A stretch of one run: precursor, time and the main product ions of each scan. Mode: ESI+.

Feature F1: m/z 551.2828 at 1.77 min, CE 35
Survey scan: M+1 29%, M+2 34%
m/e | I
551.283 | 100
547.277 | 2
515.921 | 2
260.723 | 3
226.155 | 3
226.117 | 4
206.816 | 3
169.133 | 4
155.081 | 3
129.102 | 7
127.087 | 4
100.087 | 3
78.954 | 2

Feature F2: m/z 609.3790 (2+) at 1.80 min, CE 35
m/e | I
1097.661 | 26
1096.660 | 100
1079.636 | 17
992.599 | 14
696.436 | 7
609.379 | 27
592.360 | 8
548.833 | 9
514.159 | 6
496.806 | 12
473.660 | 6
432.104 | 6
405.069 | 6
373.216 | 13
348.082 | 5
339.363 | 6
311.126 | 7
300.536 | 6
283.175 | 6
275.982 | 6
269.153 | 15
251.363 | 7
251.143 | 13
227.201 | 14
225.127 | 51
221.138 | 21
206.719 | 5
177.112 | 18
173.466 | 22
173.456 | 23
147.080 | 20
133.086 | 70
131.085 | 13
131.070 | 5
129.102 | 12
121.065 | 28

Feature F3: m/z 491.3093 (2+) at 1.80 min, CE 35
m/e | I
861.524 | 8
860.520 | 26
843.494 | 12
744.454 | 5
591.356 | 6
573.545 | 4
456.212 | 3
449.236 | 9
431.191 | 5
430.122 | 4
269.153 | 10
257.953 | 4
225.127 | 6
221.138 | 6
209.116 | 4
199.125 | 5
191.106 | 5
177.112 | 21
173.467 | 9
173.457 | 25
165.091 | 8
149.096 | 3
147.080 | 7
134.089 | 3
133.086 | 36
131.085 | 5
131.070 | 4
129.102 | 5
121.064 | 31
106.073 | 3
105.070 | 100

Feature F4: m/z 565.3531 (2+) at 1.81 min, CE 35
m/e | I
1009.611 | 39
1008.608 | 100
991.585 | 11
954.782 | 8
905.552 | 9
904.547 | 21
669.624 | 10
590.689 | 8
572.963 | 8
501.282 | 10
373.216 | 11
270.690 | 7
269.154 | 11
262.063 | 7
225.127 | 37
221.783 | 8
177.112 | 16
175.096 | 8
173.460 | 59
147.413 | 6
147.377 | 9
147.367 | 17
147.357 | 23
147.347 | 8
147.337 | 8
147.326 | 8
147.080 | 28
133.086 | 45
131.085 | 11
128.811 | 5
127.091 | 6
121.065 | 21
112.929 | 5
106.073 | 13
106.038 | 6

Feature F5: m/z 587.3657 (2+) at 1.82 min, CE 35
m/e | I
1053.637 | 28
1052.633 | 100
1035.602 | 18
948.573 | 27
928.725 | 8
790.926 | 8
485.004 | 7
429.700 | 7
373.216 | 10
353.215 | 7
278.410 | 7
269.154 | 11
225.127 | 45
221.138 | 7
186.015 | 6
180.784 | 6
177.112 | 18
173.463 | 37
168.080 | 6
165.090 | 6
151.504 | 5
147.080 | 17
146.117 | 6
142.565 | 5
133.086 | 45
121.064 | 19
108.304 | 4

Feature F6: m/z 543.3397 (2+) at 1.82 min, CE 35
m/e | I
965.583 | 10
964.582 | 40
947.556 | 8
860.518 | 3
269.153 | 4
251.143 | 3
225.127 | 9
177.112 | 5
173.460 | 16
147.080 | 7
133.086 | 13
131.085 | 3
121.065 | 5
106.073 | 3
105.070 | 100

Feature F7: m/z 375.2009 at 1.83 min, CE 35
m/e | I
375.205 | 100
339.345 | 40
313.803 | 14
309.246 | 12
288.743 | 12
238.237 | 12
225.150 | 12
151.084 | 16
129.102 | 21
120.080 | 11
86.096 | 18
75.074 | 11
72.081 | 23
70.065 | 25
69.991 | 13
64.946 | 11

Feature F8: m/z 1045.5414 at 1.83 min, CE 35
m/e | I
1045.547 | 100
426.861 | 5
341.765 | 4
268.849 | 4
189.221 | 4
140.824 | 3
135.838 | 4

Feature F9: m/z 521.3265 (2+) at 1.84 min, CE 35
m/e | I
921.560 | 8
920.555 | 33
904.547 | 3
903.527 | 9
816.490 | 4
269.153 | 4
225.127 | 10
177.112 | 6
173.464 | 12
147.359 | 6
147.350 | 3
147.080 | 5
133.086 | 13
121.064 | 7
105.070 | 100

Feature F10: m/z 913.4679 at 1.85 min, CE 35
m/e | I
913.469 | 100
817.839 | 5
810.171 | 10
647.558 | 5
288.116 | 5
184.875 | 5
152.833 | 5
147.920 | 4
107.946 | 3

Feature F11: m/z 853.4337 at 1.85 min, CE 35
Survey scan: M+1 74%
m/e | I
853.438 | 100
611.122 | 6
564.743 | 5
452.148 | 5
194.101 | 4
178.048 | 4
175.157 | 5
169.133 | 4
131.117 | 4
130.870 | 3
105.977 | 3

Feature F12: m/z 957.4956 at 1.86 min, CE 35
m/e | I
889.570 | 89
849.490 | 85
516.047 | 86
378.441 | 100
353.923 | 87
168.902 | 68
140.080 | 67

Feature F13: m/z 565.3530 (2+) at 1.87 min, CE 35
m/e | I
1009.612 | 34
1008.609 | 100
991.580 | 24
904.551 | 14
762.703 | 9
676.812 | 9
533.243 | 8
373.216 | 13
269.153 | 8
225.127 | 28
221.138 | 8
208.859 | 9
202.957 | 7
182.547 | 7
177.112 | 21
173.463 | 76
173.454 | 16
163.796 | 6
157.571 | 6
152.314 | 7
149.095 | 7
147.080 | 11
141.495 | 6
133.086 | 32
131.070 | 8
121.065 | 17
120.615 | 6
117.380 | 6
111.544 | 5
109.776 | 5
106.232 | 4
106.073 | 11

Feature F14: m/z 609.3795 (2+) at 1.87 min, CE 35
m/e | I
1197.957 | 10
1097.656 | 24
1096.658 | 100
1092.208 | 11
1079.624 | 13
1024.622 | 17
667.007 | 10
557.105 | 9
431.910 | 9
431.875 | 10
374.073 | 9
373.216 | 15
372.226 | 8
343.699 | 9
328.310 | 9
313.181 | 10
309.191 | 10
269.154 | 19
227.200 | 36
225.127 | 44
223.111 | 12
221.139 | 13
199.125 | 12
177.112 | 22
175.096 | 11
173.466 | 26
173.457 | 34
149.096 | 13
147.379 | 9
147.369 | 9
147.361 | 29
147.350 | 14
147.340 | 11
147.080 | 43
133.086 | 70
121.064 | 24

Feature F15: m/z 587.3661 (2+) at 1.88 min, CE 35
m/e | I
1053.639 | 22
1052.635 | 100
1035.605 | 14
969.415 | 9
948.573 | 17
858.492 | 6
579.737 | 8
414.301 | 8
373.217 | 14
278.533 | 7
275.194 | 6
269.151 | 8
238.300 | 6
235.255 | 6
227.200 | 22
225.127 | 24
221.138 | 12
201.738 | 5
185.235 | 5
181.408 | 7
177.112 | 17
173.461 | 68
153.126 | 6
147.080 | 14
146.800 | 5
133.086 | 41
131.085 | 7
121.065 | 17
114.235 | 4
110.276 | 4

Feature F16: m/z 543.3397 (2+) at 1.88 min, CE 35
m/e | I
965.588 | 11
964.582 | 41
947.560 | 6
860.519 | 4
269.154 | 5
225.127 | 9
177.112 | 6
173.466 | 7
173.456 | 8
147.358 | 6
147.080 | 4
133.086 | 17
121.064 | 7
105.070 | 100

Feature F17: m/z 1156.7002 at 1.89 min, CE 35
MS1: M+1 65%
m/e | I
1156.697 | 83
1035.652 | 60
948.624 | 72
775.330 | 66
595.276 | 77
503.225 | 64
487.035 | 59
389.679 | 58
373.216 | 100
361.680 | 82
306.678 | 51
294.935 | 58
293.797 | 60
257.031 | 60
249.257 | 53
242.129 | 48
225.127 | 80
211.916 | 53
203.873 | 48
179.992 | 53
164.014 | 50
142.091 | 48
133.086 | 55
117.868 | 39

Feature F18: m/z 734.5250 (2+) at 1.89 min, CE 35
m/e | I
734.526 | 100
717.499 | 46
618.227 | 4
369.008 | 4
309.191 | 4
301.566 | 4
279.568 | 3
265.166 | 5
259.226 | 9
221.138 | 10
215.201 | 6
177.112 | 14
173.464 | 50
173.454 | 9
161.117 | 4
152.940 | 4
136.866 | 3
133.086 | 34

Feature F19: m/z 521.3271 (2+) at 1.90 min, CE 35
m/e | I
921.558 | 9
920.555 | 34
903.530 | 8
816.497 | 3
269.154 | 4
225.127 | 9
177.112 | 5
173.463 | 10
147.080 | 6
133.086 | 12
121.064 | 6
106.073 | 4
105.070 | 100

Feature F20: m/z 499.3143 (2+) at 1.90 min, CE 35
m/e | I
877.533 | 7
876.529 | 25
859.502 | 8
269.153 | 4
225.127 | 9
177.112 | 6
173.469 | 4
173.463 | 15
173.455 | 4
147.080 | 4
133.086 | 15
131.085 | 3
121.064 | 6
106.073 | 4
105.070 | 100

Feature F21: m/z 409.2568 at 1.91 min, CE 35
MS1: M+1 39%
m/e | I
409.256 | 100
280.200 | 2
223.945 | 2
195.122 | 3
89.059 | 4
70.065 | 2
70.045 | 2

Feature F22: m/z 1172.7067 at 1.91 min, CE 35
m/e | I
560.843 | 42
480.316 | 47
404.879 | 56
329.189 | 57
310.964 | 45
283.224 | 41
251.143 | 100
225.128 | 46
194.174 | 37
165.030 | 37
133.086 | 39

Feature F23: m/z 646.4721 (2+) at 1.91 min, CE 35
m/e | I
646.472 | 100
629.446 | 59
503.306 | 8
415.253 | 2
357.146 | 2
309.191 | 3
283.175 | 2
265.164 | 4
259.226 | 9
221.138 | 8
215.200 | 6
177.112 | 23
173.465 | 10
173.455 | 6
161.117 | 2
133.085 | 38
131.070 | 3
127.147 | 3
117.091 | 5

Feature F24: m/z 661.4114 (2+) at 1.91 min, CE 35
m/e | I
1201.724 | 17
1200.721 | 100
1183.701 | 14
1097.665 | 13
1096.663 | 33
629.086 | 9
528.125 | 8
373.216 | 15
357.929 | 8
329.190 | 31
274.915 | 8
254.305 | 8
253.158 | 9
251.143 | 36
246.442 | 7
225.127 | 14
221.138 | 8
194.543 | 7
177.112 | 15
173.467 | 31
173.457 | 61
147.080 | 8
138.049 | 5
136.363 | 5
134.323 | 6
134.088 | 6
133.086 | 59
131.085 | 9
128.677 | 5
121.064 | 7
117.091 | 5

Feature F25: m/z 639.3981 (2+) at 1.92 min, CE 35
m/e | I
1157.702 | 22
1156.696 | 100
1139.672 | 13
1052.635 | 40
817.417 | 6
698.542 | 6
639.405 | 36
477.279 | 7
419.992 | 6
392.411 | 6
373.217 | 14
330.192 | 5
329.190 | 22
327.172 | 7
269.153 | 10
253.158 | 8
251.143 | 27
225.127 | 17
221.962 | 5
221.138 | 11
206.172 | 6
197.239 | 5
187.872 | 5
178.654 | 4
177.112 | 8
173.467 | 20
173.457 | 33
160.491 | 4
133.086 | 36
131.085 | 11
131.070 | 4
130.880 | 4
120.205 | 3
117.219 | 3

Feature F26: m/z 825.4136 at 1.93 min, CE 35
m/e | I
825.419 | 100
706.348 | 8
615.168 | 8
371.661 | 7
351.823 | 8
240.270 | 7
208.842 | 7
185.876 | 6
153.053 | 6
110.072 | 5
89.951 | 4

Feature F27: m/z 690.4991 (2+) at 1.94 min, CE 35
m/e | I
821.938 | 1
690.499 | 100
681.481 | 2
673.472 | 46
629.445 | 2
547.331 | 5
441.268 | 2
371.228 | 2
353.218 | 2
309.191 | 4
283.175 | 3
265.164 | 4
259.226 | 5
221.138 | 8
215.200 | 5
179.127 | 2
177.112 | 17
175.096 | 2
173.459 | 9
147.371 | 1
147.362 | 3
147.351 | 3
147.343 | 1
133.085 | 39
131.070 | 2

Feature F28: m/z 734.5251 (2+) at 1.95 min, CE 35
m/e | I
1041.855 | 7
734.526 | 100
717.500 | 42
666.701 | 6
664.368 | 6
491.782 | 6
316.624 | 6
286.090 | 5
281.554 | 6
268.461 | 6
259.227 | 11
221.138 | 9
198.530 | 5
189.710 | 5
185.848 | 5
181.281 | 5
177.264 | 5
177.112 | 13
173.463 | 59
173.452 | 10
172.126 | 5
160.610 | 5
142.666 | 4
133.086 | 43

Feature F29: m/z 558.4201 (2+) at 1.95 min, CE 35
m/e | I
1052.805 | 4
986.334 | 5
690.587 | 4
558.420 | 82
541.395 | 100
453.341 | 4
415.254 | 20
327.202 | 6
322.098 | 4
318.538 | 4
286.290 | 4
265.165 | 5
259.226 | 16
229.143 | 4
221.138 | 7
215.200 | 12
177.112 | 30
173.464 | 30
173.455 | 8
133.086 | 68
131.736 | 3
117.091 | 6

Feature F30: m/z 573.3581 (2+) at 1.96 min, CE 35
m/e | I
1115.900 | 6
1025.623 | 28
1024.618 | 100
1008.597 | 9
1007.591 | 25
950.804 | 6
920.555 | 17
903.536 | 6
858.519 | 5
738.872 | 7
698.257 | 5
584.964 | 6
573.362 | 8
552.990 | 5
424.772 | 5
419.242 | 6
373.217 | 11
329.189 | 24
264.937 | 5
253.159 | 7
251.143 | 33
235.147 | 5
225.127 | 30
221.138 | 5
177.112 | 11
173.464 | 42
173.454 | 11
161.831 | 4
160.415 | 4
159.685 | 4
147.081 | 5
133.086 | 34
132.644 | 4
131.085 | 9
121.064 | 5
120.408 | 3

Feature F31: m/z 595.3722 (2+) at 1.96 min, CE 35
m/e | I
1069.648 | 21
1068.646 | 88
1051.614 | 17
1020.714 | 7
964.582 | 25
927.297 | 7
791.892 | 7
558.142 | 7
470.060 | 8
379.851 | 6
329.191 | 10
308.406 | 6
308.090 | 6
297.401 | 6
251.143 | 22
249.039 | 8
225.127 | 21
203.239 | 7
177.112 | 8
173.462 | 100
167.430 | 6
164.731 | 6
147.080 | 7
133.086 | 19
118.848 | 5
116.805 | 5
112.042 | 5

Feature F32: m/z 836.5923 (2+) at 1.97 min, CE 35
m/e | I
1359.653 | 3
1222.412 | 4
1118.861 | 3
836.592 | 100
819.566 | 32
309.574 | 4
309.191 | 4
273.243 | 5
267.106 | 3
221.138 | 8
177.112 | 14
175.096 | 3
173.465 | 12
173.456 | 9
161.134 | 2
161.117 | 4
153.939 | 2
147.391 | 3
147.382 | 3
147.372 | 4
147.362 | 10
147.352 | 9
147.342 | 4
147.334 | 2
138.034 | 2
137.445 | 3

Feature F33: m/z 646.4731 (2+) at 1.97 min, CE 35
m/e | I
646.473 | 100
629.446 | 69
503.305 | 9
397.243 | 3
353.217 | 4
309.190 | 4
283.176 | 3
265.164 | 5
259.226 | 7
221.138 | 7
215.200 | 6
177.112 | 20
173.458 | 10
147.372 | 2
147.363 | 5
147.352 | 2
133.086 | 43
117.091 | 7

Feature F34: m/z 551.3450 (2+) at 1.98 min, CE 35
m/e | I
981.597 | 8
980.593 | 31
964.566 | 3
963.566 | 7
876.526 | 4
373.217 | 5
329.189 | 4
251.143 | 7
225.127 | 9
177.112 | 7
173.465 | 6
173.456 | 5
147.361 | 5
147.351 | 3
133.086 | 11
131.085 | 3
106.073 | 3
105.070 | 100

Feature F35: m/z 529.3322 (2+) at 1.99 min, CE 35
m/e | I
937.569 | 8
936.566 | 29
919.539 | 9
512.388 | 7
373.216 | 5
329.189 | 8
251.142 | 10
225.127 | 7
177.112 | 5
173.461 | 18
147.366 | 5
147.356 | 7
133.086 | 18
131.085 | 4
106.073 | 5
105.070 | 100

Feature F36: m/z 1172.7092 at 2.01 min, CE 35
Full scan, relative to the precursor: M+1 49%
m/e | I
1172.705 | 70
887.558 | 45
684.380 | 42
477.278 | 48
456.508 | 44
412.245 | 47
251.143 | 100
210.846 | 37
208.152 | 35
158.942 | 36
156.058 | 33
155.172 | 36
133.085 | 36
129.128 | 30

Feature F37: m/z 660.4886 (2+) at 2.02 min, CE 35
m/e | I
1138.876 | 2
1065.930 | 2
697.908 | 2
687.625 | 2
660.489 | 100
643.462 | 63
599.438 | 2
589.419 | 2
503.306 | 7
397.242 | 2
353.216 | 2
309.190 | 2
283.174 | 3
273.242 | 8
272.161 | 2
265.164 | 5
229.216 | 6
221.138 | 7
177.112 | 23
173.460 | 19
134.089 | 2
133.086 | 47
131.070 | 3
117.091 | 6

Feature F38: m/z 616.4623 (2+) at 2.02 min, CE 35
m/e | I
616.462 | 100
599.435 | 77
459.280 | 13
415.253 | 3
397.244 | 3
309.190 | 2
283.174 | 4
273.242 | 10
265.163 | 5
229.216 | 7
221.138 | 10
177.112 | 21
173.461 | 16
147.373 | 3
147.362 | 4
147.352 | 3
133.085 | 47
131.070 | 3
117.091 | 6

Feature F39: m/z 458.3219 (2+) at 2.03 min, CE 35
m/e | I
772.468 | 74
771.876 | 15
755.441 | 31
747.487 | 14
458.318 | 20
378.358 | 28
355.439 | 16
293.810 | 14
291.232 | 20
247.207 | 17
221.139 | 14
184.250 | 12
178.944 | 13
177.112 | 32
175.096 | 12
173.699 | 14
173.459 | 100
165.091 | 27
147.373 | 18
147.364 | 26
147.354 | 33
147.344 | 24
147.335 | 12
147.080 | 12
133.086 | 44
121.065 | 63
94.592 | 7
93.070 | 15

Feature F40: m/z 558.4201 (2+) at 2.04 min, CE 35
m/e | I
1060.824 | 6
808.638 | 6
558.420 | 87
541.395 | 100
505.353 | 8
415.254 | 16
342.781 | 5
277.267 | 5
259.227 | 12
215.201 | 6
199.041 | 5
193.192 | 6
177.112 | 17
176.659 | 5
173.462 | 35
163.130 | 4
154.612 | 5
147.000 | 4
144.162 | 4
133.086 | 47
125.023 | 4
119.623 | 3
111.272 | 3
111.190 | 3
109.551 | 3
108.451 | 3
108.425 | 4

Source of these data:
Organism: Homo sapiens
Mass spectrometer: Obitrap ID-X Tribrid
Sample: clinical group: deceased body donor; material: tibial bone; decomposition stage: Fresh; method: reversed-phase C18, positive ESI, lipidomics; time: 2-10 days (fresh, pre-placement)
Data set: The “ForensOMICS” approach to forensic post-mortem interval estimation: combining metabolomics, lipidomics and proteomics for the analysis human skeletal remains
